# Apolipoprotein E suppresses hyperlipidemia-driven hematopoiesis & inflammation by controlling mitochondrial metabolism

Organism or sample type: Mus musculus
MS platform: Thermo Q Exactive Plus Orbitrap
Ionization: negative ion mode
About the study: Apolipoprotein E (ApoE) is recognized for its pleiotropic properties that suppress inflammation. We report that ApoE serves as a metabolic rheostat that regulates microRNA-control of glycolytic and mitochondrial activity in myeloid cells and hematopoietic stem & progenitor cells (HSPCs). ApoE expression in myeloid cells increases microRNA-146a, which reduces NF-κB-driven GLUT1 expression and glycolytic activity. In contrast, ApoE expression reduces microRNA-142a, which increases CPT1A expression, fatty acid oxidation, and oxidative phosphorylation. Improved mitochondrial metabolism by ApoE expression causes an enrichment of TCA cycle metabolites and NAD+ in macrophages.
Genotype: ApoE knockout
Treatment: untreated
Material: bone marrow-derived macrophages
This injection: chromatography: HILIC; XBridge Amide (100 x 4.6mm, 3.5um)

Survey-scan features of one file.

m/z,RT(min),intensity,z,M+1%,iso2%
254.865,12.58,1.1e5,-,-,-
218.905,12.58,1.0e5,-,-,-
260.966,12.58,9.8e4,-,-,-
276.847,12.58,9.3e4,-,-,-
135.945,12.58,9.2e4,-,-,-
145.014,12.58,9.0e4,-,-,-
217.923,12.58,7.7e4,-,-,-
156.916,12.58,7.3e4,-,-,-
226.801,12.58,7.0e4,-,-,-
300.049,12.58,6.6e4,-,-,-
61.020,12.58,6.2e4,-,-,-
167.837,12.58,6.1e4,-,-,-
169.834,12.58,6.0e4,-,-,-
176.901,12.58,5.7e4,-,-,-
276.940,12.58,5.5e4,-,-,-
170.046,12.58,4.9e4,-,-,-
99.009,12.58,4.1e4,-,-,-
217.035,12.60,9.0e5,1,10,-
196.923,12.60,6.8e5,-,-,-
116.983,12.60,2.8e5,-,-,-
125.900,12.60,1.6e5,-,-,-
249.062,12.60,1.2e5,-,-,-
122.025,12.60,7.8e4,-,-,-
254.949,12.60,4.3e4,-,-,-
336.899,12.60,3.6e4,-,-,-
175.016,12.63,5.7e5,-,-,-
129.019,12.63,3.6e5,-,-,-
173.009,12.63,2.3e5,-,-,-
288.006,12.63,1.9e5,-,-,-
175.014,12.63,1.8e5,-,-,-
225.008,12.63,1.5e5,-,-,-
231.015,12.63,1.0e5,-,-,-
119.031,12.63,7.3e4,-,-,-
145.051,12.66,4.9e5,-,-,-
233.067,12.66,4.9e5,-,-,-
307.996,12.66,3.5e5,-,-,-
329.978,12.66,2.9e5,-,-,-
223.798,12.66,2.3e5,-,-,-
174.548,12.66,1.7e5,-,-,-
103.004,12.66,1.4e5,-,-,-
351.960,12.66,1.0e5,-,-,-
175.505,12.66,1.0e5,-,-,-
168.043,12.66,6.7e4,-,-,-
306.077,12.66,5.0e4,-,-,-
343.053,12.66,3.2e4,-,-,-
175.017,12.69,7.9e5,-,-,-
192.018,12.69,6.6e5,-,-,-
171.030,12.69,6.0e5,-,-,-
247.984,12.69,3.2e5,-,-,-
120.981,12.69,3.0e5,-,-,-
127.040,12.69,2.6e5,-,-,-
421.065,12.69,2.4e5,-,-,-
445.053,12.69,2.2e5,-,-,-
113.024,12.69,1.9e5,-,-,-
133.052,12.69,1.3e5,-,-,-
60.019,12.69,1.1e5,-,-,-
211.026,12.69,9.4e4,-,-,-
343.973,12.69,7.0e4,-,-,-
327.999,12.69,5.5e4,-,-,-
158.995,12.69,5.4e4,-,-,-
154.929,12.69,4.0e4,-,-,-
140.895,12.69,3.7e4,-,-,-
314.014,12.72,3.1e5,-,-,-
125.900,12.72,1.9e5,-,-,-
443.047,12.72,1.5e5,-,-,-
329.988,12.72,1.5e5,-,-,-
178.973,12.72,9.2e4,-,-,-
465.029,12.72,7.2e4,-,-,-
199.134,12.72,4.5e4,-,-,-
148.061,12.72,3.9e4,-,-,-
143.024,12.72,2.9e4,-,-,-
306.026,12.72,2.8e4,-,-,-
446.191,12.72,2.7e4,-,-,-
91.030,12.75,2.2e5,-,-,-
267.987,12.75,6.1e4,-,-,-
65.998,12.75,4.2e4,-,-,-
140.987,12.75,3.5e4,-,-,-
141.365,12.77,8.2e4,-,-,-
104.035,12.77,3.0e4,-,-,-
69.009,12.80,6.5e5,-,-,-
565.049,12.80,3.9e5,1,18,-
132.953,12.83,3.2e5,-,-,-
587.031,12.83,8.4e4,-,-,-
124.999,12.83,8.0e4,-,-,-
141.006,12.83,6.0e4,-,-,-
370.869,12.83,3.1e4,-,-,-
141.012,12.86,3.7e5,-,-,-
140.973,12.86,1.7e5,-,-,-
209.009,12.86,1.7e5,-,-,-
119.031,12.86,7.8e4,-,-,-
154.995,12.86,7.8e4,-,-,-
192.968,12.86,5.4e4,-,-,-
170.046,12.86,3.9e4,-,-,-
82.003,12.86,3.6e4,-,-,-
293.029,12.89,2.2e5,-,-,-
212.927,12.89,1.7e5,-,-,-
236.031,12.89,1.3e5,-,-,-
322.045,12.89,1.2e5,-,-,-
119.947,12.89,1.0e5,-,-,-
190.970,12.89,9.4e4,-,-,-
295.026,12.89,9.1e4,-,-,-
289.068,12.89,8.7e4,-,-,-
176.949,12.89,7.4e4,-,-,-
157.872,12.89,5.9e4,-,-,-
215.033,12.89,5.9e4,-,-,-
141.004,12.89,5.1e4,-,-,-
329.031,12.89,4.8e4,-,-,-
313.052,12.89,4.0e4,-,-,-
180.924,12.89,3.8e4,-,-,-
155.010,12.89,3.3e4,-,-,-
141.139,12.89,2.9e4,-,-,-
141.062,12.92,1.8e5,-,-,-
161.009,12.92,1.8e5,-,-,-
134.950,12.92,1.3e5,-,-,-
128.010,12.92,5.8e4,-,-,-
361.055,12.92,4.6e4,-,-,-
310.948,12.92,3.9e4,-,-,-
297.101,12.92,2.9e4,-,-,-
176.998,12.92,2.7e4,-,-,-
119.170,12.95,3.2e4,-,-,-
155.202,12.95,3.1e4,-,-,-
237.953,12.95,3.0e4,-,-,-
371.006,12.95,2.9e4,-,-,-
280.979,12.95,2.9e4,-,-,-
140.998,12.98,7.8e4,-,-,-
198.976,12.98,6.1e4,-,-,-
89.022,12.98,3.8e4,-,-,-
292.891,12.98,3.6e4,-,-,-
142.996,12.98,3.0e4,-,-,-
185.082,12.98,3.0e4,-,-,-
396.985,12.98,2.9e4,-,-,-
141.055,13.01,3.0e4,-,-,-
156.984,13.03,5.2e4,-,-,-
61.020,13.03,5.1e4,-,-,-
132.057,13.03,3.0e4,-,-,-
140.672,13.06,9.9e4,-,-,-
60.020,13.06,5.6e4,-,-,-
140.987,13.06,3.5e4,-,-,-
131.035,13.09,4.9e5,-,-,-
629.138,13.09,6.1e4,-,-,-
140.005,13.09,5.4e4,-,-,-
140.017,13.12,6.8e4,-,-,-
140.072,13.12,3.1e4,-,-,-
140.184,13.12,2.7e4,-,-,-
212.835,13.12,2.7e4,-,-,-
140.971,13.15,1.4e5,-,-,-
588.077,13.15,7.6e4,-,-,-
242.025,13.15,4.0e4,-,-,-
395.089,13.15,3.7e4,-,-,-
166.975,13.15,3.3e4,-,-,-
222.015,13.18,1.1e6,-,-,-
217.989,13.18,3.1e5,-,-,-
237.989,13.18,2.4e5,-,-,-
426.023,13.18,2.4e5,1,16,-
281.031,13.18,1.9e5,-,-,-
304.018,13.18,1.5e5,-,-,-
197.970,13.18,1.4e5,-,-,-
303.013,13.18,1.3e5,-,-,-
142.016,13.18,8.2e4,-,-,-
448.004,13.18,4.2e4,-,-,-
182.075,13.18,3.8e4,-,-,-
298.001,13.18,3.6e4,-,-,-
213.944,13.18,3.2e4,-,-,-
326.000,13.18,3.2e4,-,-,-
341.974,13.18,2.9e4,-,-,-
190.018,13.18,2.7e4,-,-,-
78.959,13.21,8.6e5,-,-,-
146.046,13.21,1.4e5,-,-,-
140.008,13.21,9.0e4,-,-,-
319.992,13.21,6.2e4,-,-,-
140.056,13.21,4.1e4,-,-,-
175.989,13.21,3.8e4,-,-,-
199.968,13.21,3.8e4,-,-,-
143.992,13.21,3.6e4,-,-,-
385.016,13.21,3.4e4,-,-,-
87.045,13.21,3.3e4,-,-,-
329.959,13.21,2.7e4,-,-,-
80.917,13.21,2.6e4,-,-,-
190.036,13.24,5.8e4,-,-,-
318.987,13.24,2.8e4,-,-,-
205.035,13.27,4.2e5,1,8,-
146.966,13.27,4.9e4,-,-,-
112.052,13.30,8.0e5,-,-,-
69.009,13.30,6.9e5,-,-,-
161.046,13.30,3.8e5,1,8,-
60.020,13.30,4.7e4,-,-,-
289.033,13.30,4.7e4,-,-,-
199.134,13.30,2.8e4,-,-,-
123.012,13.30,2.7e4,-,-,-
267.079,13.30,2.7e4,-,-,-
259.022,13.32,9.7e4,-,-,-
275.089,13.32,3.1e4,-,-,-
261.038,13.32,3.0e4,-,-,-
99.045,13.32,2.9e4,-,-,-
193.054,13.32,2.7e4,-,-,-
154.996,13.35,7.8e4,-,-,-
184.986,13.35,3.3e4,-,-,-
328.063,13.35,2.9e4,-,-,-
140.957,13.38,9.4e4,-,-,-
140.673,13.38,6.3e4,-,-,-
136.863,13.41,5.7e5,-,-,-
354.707,13.41,8.2e4,-,-,-
396.985,13.41,3.0e4,-,-,-
144.031,13.41,2.9e4,-,-,-
268.779,13.41,2.8e4,-,-,-
92.928,13.44,2.2e5,-,-,-
135.020,13.44,1.1e5,-,-,-
223.798,13.44,9.9e4,-,-,-
221.801,13.44,7.6e4,-,-,-
196.013,13.44,4.2e4,-,-,-
121.944,13.44,4.1e4,-,-,-
125.900,13.47,1.1e5,-,-,-
210.992,13.47,4.7e4,-,-,-
117.976,13.47,3.5e4,-,-,-
178.843,13.47,2.9e4,-,-,-
117.046,13.47,2.7e4,-,-,-
69.009,13.50,6.7e5,-,-,-
261.073,13.50,1.3e5,-,-,-
140.844,13.50,3.5e4,-,-,-
235.046,13.50,3.3e4,-,-,-
116.929,13.53,6.0e5,-,-,-
60.020,13.53,4.4e4,-,-,-
137.991,13.53,2.7e4,-,-,-
123.011,13.53,2.7e4,-,-,-
140.956,13.55,9.0e4,-,-,-
303.068,13.55,3.6e4,-,-,-
269.039,13.58,3.8e4,-,-,-
274.141,13.61,2.9e5,1,11,-
247.057,13.61,1.7e5,-,-,-
229.047,13.61,4.7e4,-,-,-
213.002,13.61,3.8e4,-,-,-
210.940,13.61,3.1e4,-,-,-
278.010,13.61,2.9e4,-,-,-
69.009,13.64,6.4e5,-,-,-
302.065,13.64,1.5e5,-,-,-
306.961,13.64,4.7e4,-,-,-
296.123,13.64,3.9e4,-,-,-
273.010,13.64,3.7e4,-,-,-
132.954,13.67,1.5e5,-,-,-
119.031,13.67,8.1e4,-,-,-
156.984,13.67,4.7e4,-,-,-
199.170,13.70,3.1e4,-,-,-
115.059,13.70,3.0e4,-,-,-
402.995,13.73,5.0e4,-,-,-
530.172,13.76,3.9e4,-,-,-
125.044,13.76,3.3e4,-,-,-
259.022,13.79,1.8e5,-,-,-
140.973,13.79,1.1e5,-,-,-
304.553,13.82,7.1e4,-,-,-
610.116,13.82,4.9e4,-,-,-
210.940,13.82,2.7e4,-,-,-
116.929,13.85,5.8e5,-,-,-
196.976,13.85,3.2e5,-,-,-
141.037,13.85,5.8e4,-,-,-
140.998,13.85,5.7e4,-,-,-
218.958,13.85,4.0e4,-,-,-
155.010,13.85,3.5e4,-,-,-
119.041,13.85,3.2e4,-,-,-
324.083,13.88,7.0e4,-,-,-
168.043,13.90,5.9e5,1,5,-
141.079,13.90,6.8e4,-,-,-
140.957,13.90,6.5e4,-,-,-
340.057,13.90,3.6e4,-,-,-
218.035,13.93,7.8e4,-,-,-
119.000,13.96,3.0e4,-,-,-
141.064,13.99,8.2e4,-,-,-
343.140,14.05,2.7e4,-,-,-
116.929,14.08,5.7e5,-,-,-
125.900,14.08,7.9e4,-,-,-
60.020,14.08,4.2e4,-,-,-
298.083,14.14,8.1e4,-,-,-
597.173,14.14,7.6e4,-,-,-
141.012,14.19,2.4e5,-,-,-
261.062,14.19,2.0e5,-,-,-
140.971,14.19,8.5e4,-,-,-
119.032,14.19,6.8e4,-,-,-
247.046,14.19,5.2e4,-,-,-
116.929,14.25,5.7e5,-,-,-
425.081,14.25,3.2e5,1,13,-
289.010,14.25,6.3e4,-,-,-
579.028,14.25,5.1e4,-,-,-
447.063,14.25,4.8e4,-,-,-
148.062,14.25,3.2e4,-,-,-
141.000,14.25,3.2e4,-,-,-
125.900,14.28,7.8e4,-,-,-
334.939,14.28,3.3e4,-,-,-
395.549,14.31,5.6e4,-,-,-
300.001,14.31,3.0e4,-,-,-
159.992,14.34,3.1e4,-,-,-
114.921,14.37,4.2e4,-,-,-
125.900,14.40,8.8e4,-,-,-
370.869,14.40,6.3e4,-,-,-
295.010,14.43,6.1e4,-,-,-
141.364,14.43,5.0e4,-,-,-
154.037,14.43,3.6e4,-,-,-
312.899,14.43,3.0e4,-,-,-
395.150,14.43,2.8e4,-,-,-
125.900,14.49,8.7e4,-,-,-
122.025,14.54,6.5e4,-,-,-
89.022,14.54,4.2e4,-,-,-
348.876,14.57,2.9e4,-,-,-
78.959,14.60,2.9e5,-,-,-
426.023,14.60,2.9e5,1,13,-
527.970,14.60,2.6e5,1,10,-
252.491,14.60,2.3e5,-,-,-
263.475,14.60,2.2e5,2,22,-
293.486,14.60,2.2e5,2,30,-
233.030,14.60,6.6e4,-,-,-
350.458,14.60,5.3e4,-,-,-
549.952,14.60,4.5e4,-,-,-
277.569,14.60,3.7e4,-,-,-
278.010,14.60,3.4e4,-,-,-
264.474,14.60,3.3e4,-,-,-
565.928,14.60,2.8e4,-,-,-
116.929,14.63,6.2e5,-,-,-
543.944,14.63,1.2e5,-,-,-
587.980,14.63,1.0e5,-,-,-
301.475,14.63,7.5e4,-,-,-
235.974,14.63,4.1e4,-,-,-
556.147,14.63,3.8e4,-,-,-
609.964,14.63,3.1e4,-,-,-
311.469,14.66,8.9e4,-,-,-
122.025,14.66,6.0e4,-,-,-
304.188,14.66,3.1e4,-,-,-
294.485,14.66,2.8e4,-,-,-
297.101,14.66,2.7e4,-,-,-
742.072,14.69,6.9e4,-,-,-
271.081,14.69,6.1e4,-,-,-
60.020,14.69,4.0e4,-,-,-
131.083,14.71,4.2e5,-,-,-
255.108,14.71,1.3e5,-,-,-
140.973,14.71,5.9e4,-,-,-
209.081,14.71,5.9e4,-,-,-
123.057,14.71,3.9e4,-,-,-
258.182,14.71,3.1e4,-,-,-
231.063,14.74,3.9e4,-,-,-
227.202,14.74,3.5e4,-,-,-
141.080,14.74,3.5e4,-,-,-
311.902,14.74,3.0e4,-,-,-
211.078,14.74,2.7e4,-,-,-
345.558,14.77,1.3e5,2,29,-
318.512,14.77,5.6e4,-,-,-
210.940,14.77,4.2e4,-,-,-
174.102,14.77,4.0e4,-,-,-
94.925,14.80,2.2e5,-,-,-
140.956,14.80,5.1e4,-,-,-
140.673,14.80,3.1e4,-,-,-
122.025,14.86,6.9e4,-,-,-
267.015,14.89,4.8e5,1,12,-
141.012,14.91,1.8e5,-,-,-
154.995,14.91,9.6e4,-,-,-
125.900,14.91,9.0e4,-,-,-
156.984,14.91,4.6e4,-,-,-
242.034,14.91,3.6e4,-,-,-
111.009,14.94,6.0e4,-,-,-
149.009,14.94,5.7e4,-,-,-
327.051,14.94,5.1e4,-,-,-
210.939,14.94,4.3e4,-,-,-
208.924,14.94,3.3e4,-,-,-
192.912,14.94,3.2e4,-,-,-
269.212,14.94,3.1e4,-,-,-
199.134,14.94,3.0e4,-,-,-
134.895,14.97,8.6e5,-,-,-
633.130,14.97,4.0e5,1,22,10
306.066,14.97,3.2e5,2,23,-
649.103,14.97,2.1e5,1,26,19
316.061,14.97,1.4e5,-,-,-
241.086,14.97,1.3e5,-,-,-
163.025,14.97,1.1e5,-,-,-
175.025,14.97,9.7e4,-,-,-
67.908,14.97,9.2e4,-,-,-
243.075,14.97,8.2e4,-,-,-
655.111,14.97,7.7e4,-,-,-
173.046,14.97,7.5e4,-,-,-
205.035,14.97,7.0e4,-,-,-
190.018,14.97,6.1e4,-,-,-
373.102,14.97,5.2e4,-,-,-
67.907,14.97,4.7e4,-,-,-
267.054,14.97,4.4e4,-,-,-
137.892,14.97,4.1e4,-,-,-
145.014,14.97,4.0e4,-,-,-
400.102,14.97,3.7e4,-,-,-
278.010,14.97,3.5e4,-,-,-
146.096,14.97,3.4e4,-,-,-
693.070,14.97,3.3e4,-,-,-
303.067,14.97,3.2e4,-,-,-
128.072,14.97,3.2e4,-,-,-
335.038,14.97,3.1e4,-,-,-
196.904,14.97,3.1e4,-,-,-
208.945,14.97,3.0e4,-,-,-
398.124,14.97,2.9e4,-,-,-
189.077,14.97,2.8e4,-,-,-
185.046,15.00,9.0e4,-,-,-
671.085,15.00,8.3e4,1,33,-
333.029,15.00,5.8e4,-,-,-
334.027,15.00,4.4e4,-,-,-
667.067,15.00,3.8e4,-,-,-
174.041,15.00,3.6e4,-,-,-
469.142,15.03,3.4e4,-,-,-
145.104,15.03,3.3e4,-,-,-
